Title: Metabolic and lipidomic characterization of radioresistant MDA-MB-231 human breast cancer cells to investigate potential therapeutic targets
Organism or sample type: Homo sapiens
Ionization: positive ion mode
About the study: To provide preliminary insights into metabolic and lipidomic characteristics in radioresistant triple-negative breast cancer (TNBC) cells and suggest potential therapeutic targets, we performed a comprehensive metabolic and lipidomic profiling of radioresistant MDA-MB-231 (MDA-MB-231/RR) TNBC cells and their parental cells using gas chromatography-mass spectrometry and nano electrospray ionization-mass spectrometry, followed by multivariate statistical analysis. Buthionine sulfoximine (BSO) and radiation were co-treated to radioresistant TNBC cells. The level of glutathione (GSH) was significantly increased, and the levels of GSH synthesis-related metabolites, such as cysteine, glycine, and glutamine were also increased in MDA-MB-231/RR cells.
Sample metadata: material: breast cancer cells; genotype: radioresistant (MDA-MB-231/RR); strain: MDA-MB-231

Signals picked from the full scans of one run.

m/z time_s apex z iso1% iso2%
762.9 37 1.7e4 - - -
832.2 37 2.9e4 - - -
562.8 37 2.1e4 - - -
797.5 37 2.1e4 1 80 -
747.5 37 2.0e4 - - -
1027.3 37 1.9e4 - - -
627.0 37 1.8e4 - - -
759.9 38 3.4e4 - - -
734.5 38 2.7e4 - - -
578.1 38 2.4e4 - - -
831.9 38 2.2e4 - - -
824.4 38 1.9e4 - - -
640.3 38 1.7e4 - - -
816.9 38 2.9e4 - - -
768.7 38 2.1e4 - - -
721.2 38 2.1e4 - - -
790.0 38 2.1e4 - - -
772.7 38 1.9e4 - - -
591.7 38 1.8e4 - - -
835.6 38 1.7e4 - - -
762.0 38 3.0e4 - - -
818.3 38 2.8e4 - - -
579.3 38 2.2e4 - - -
810.6 38 2.1e4 - - -
819.8 38 2.8e4 - - -
758.2 38 3.0e4 - - -
592.2 38 2.1e4 - - -
718.5 38 1.9e4 - - -
895.3 38 1.7e4 - - -
759.1 39 2.9e4 - - -
746.6 39 2.8e4 - - -
825.0 39 1.7e4 - - -
595.0 39 3.0e4 - - -
782.6 39 2.9e4 - - -
748.4 39 2.4e4 - - -
593.9 39 2.1e4 - - -
508.7 39 2.5e4 - - -
612.9 39 2.5e4 - - -
812.5 39 2.4e4 - - -
627.9 39 1.7e4 - - -
608.3 39 2.8e4 - - -
744.3 39 2.4e4 - - -
776.4 39 2.0e4 - - -
747.4 39 1.8e4 - - -
774.2 39 1.7e4 - - -
822.8 39 2.4e4 - - -
584.9 39 2.1e4 - - -
523.0 39 1.9e4 - - -
791.0 39 1.7e4 1 80 -
611.0 39 3.4e4 1 62 -
782.7 39 3.0e4 - - -
610.0 39 3.0e4 - - -
718.4 39 2.8e4 - - -
579.0 39 2.6e4 - - -
784.3 39 2.0e4 - - -
703.8 39 2.0e4 - - -
625.6 39 1.9e4 - - -
798.1 39 1.8e4 - - -
576.3 39 1.7e4 - - -
784.7 39 3.2e4 - - -
819.6 39 3.1e4 - - -
608.8 39 2.8e4 - - -
834.7 39 1.9e4 - - -
1009.1 39 2.8e4 - - -
607.3 39 1.8e4 - - -
766.4 39 1.8e4 - - -
609.1 40 2.7e4 - - -
824.6 40 2.0e4 - - -
579.3 40 1.8e4 - - -
721.4 40 3.0e4 - - -
615.1 40 2.2e4 - - -
704.5 40 1.9e4 - - -
850.5 40 1.8e4 - - -
747.6 40 1.7e4 - - -
623.0 40 1.7e4 - - -
810.5 40 2.5e4 - - -
783.6 40 2.1e4 - - -
627.1 40 1.9e4 - - -
805.1 40 2.9e4 1 72 -
790.2 40 2.2e4 - - -
823.3 40 2.1e4 - - -
580.4 40 1.7e4 - - -
799.0 40 2.0e4 - - -
752.6 40 1.8e4 1 55 -
706.8 40 1.8e4 - - -
746.5 40 2.9e4 - - -
703.5 40 2.5e4 - - -
985.6 40 2.1e4 1 86 -
985.2 40 2.0e4 1 90 -
590.8 40 1.8e4 - - -
625.9 40 1.8e4 - - -
1033.5 40 1.7e4 - - -
795.3 40 1.7e4 - - -
808.5 40 2.3e4 - - -
1009.6 41 2.4e4 - - -
685.1 41 1.8e4 - - -
805.1 41 3.3e4 - - -
1014.3 41 2.3e4 - - -
833.1 41 2.0e4 - - -
830.9 41 2.0e4 - - -
757.9 41 2.0e4 - - -
822.5 41 2.2e4 - - -
735.5 41 1.8e4 - - -
578.4 41 3.0e4 - - -
784.5 41 2.8e4 - - -
817.8 41 2.5e4 - - -
609.3 41 2.4e4 - - -
631.4 41 2.1e4 - - -
596.1 41 2.0e4 - - -
1080.8 41 1.9e4 - - -
838.0 41 1.8e4 1 52 -
614.9 41 2.3e4 - - -
578.5 41 3.3e4 - - -
594.8 41 3.0e4 - - -
814.5 41 2.4e4 - - -
625.1 41 2.0e4 - - -
835.6 41 1.7e4 1 72 -
1008.9 41 2.7e4 - - -
592.4 41 2.4e4 - - -
746.0 41 2.0e4 - - -
750.3 41 1.8e4 - - -
575.8 41 1.8e4 - - -
1055.7 41 1.7e4 - - -
768.4 41 2.4e4 - - -
706.5 41 2.0e4 - - -
817.5 42 2.5e4 - - -
810.6 42 2.5e4 1 68 -
576.2 42 2.4e4 - - -
562.8 42 2.3e4 - - -
833.6 42 2.2e4 - - -
813.1 42 1.7e4 - - -
504.6 42 1.8e4 1 53 -
775.7 42 2.2e4 - - -
625.1 42 2.2e4 - - -
704.5 42 1.9e4 1 52 -
563.2 42 3.3e4 - - -
1009.0 42 2.7e4 - - -
578.9 42 2.7e4 - - -
610.2 42 2.6e4 - - -
576.8 42 2.3e4 - - -
1037.1 42 2.3e4 - - -
596.2 42 1.8e4 - - -
610.8 43 2.7e4 - - -
748.4 43 2.2e4 - - -
762.8 43 2.7e4 - - -
744.6 43 2.1e4 - - -
986.2 43 2.0e4 - - -
564.2 43 1.9e4 - - -
747.7 43 1.9e4 - - -
1035.4 43 1.8e4 - - -
593.0 43 2.9e4 - - -
563.4 43 2.7e4 - - -
627.4 43 1.8e4 - - -
780.5 43 1.9e4 1 54 -
795.0 43 1.8e4 - - -
718.4 43 2.6e4 1 71 -
834.9 43 1.9e4 1 75 -
704.7 43 1.7e4 - - -
733.5 43 3.0e4 - - -
805.3 43 2.2e4 - - -
686.0 43 1.7e4 - - -
828.2 44 1.8e4 - - -
746.8 44 1.8e4 - - -
790.4 44 2.5e4 - - -
523.3 44 2.3e4 - - -
504.6 44 2.0e4 - - -
826.4 44 2.0e4 - - -
610.2 44 2.4e4 - - -
792.3 44 1.7e4 - - -
594.2 44 2.3e4 - - -
756.4 44 1.7e4 - - -
641.3 44 1.7e4 - - -
809.5 44 2.1e4 - - -
759.1 44 2.3e4 - - -
1034.2 44 2.0e4 - - -
768.7 44 1.8e4 - - -
811.5 44 1.9e4 - - -
1039.0 44 1.8e4 - - -
622.9 44 1.8e4 - - -
808.5 45 2.6e4 - - -
706.5 45 2.1e4 - - -
794.4 45 1.7e4 - - -
598.4 45 1.8e4 - - -
647.3 45 1.7e4 - - -
704.2 45 1.7e4 - - -
591.2 45 2.1e4 - - -
718.7 45 2.1e4 - - -
704.8 45 1.8e4 - - -
595.3 45 2.5e4 - - -
607.6 45 2.0e4 - - -
721.6 45 1.9e4 - - -
748.3 46 1.9e4 - - -
484.9 46 1.8e4 - - -
609.8 46 2.6e4 - - -
795.6 46 2.2e4 - - -
703.7 46 2.2e4 - - -
687.9 46 1.9e4 - - -
640.5 46 1.9e4 - - -
1034.3 46 1.7e4 - - -
704.4 46 2.3e4 - - -
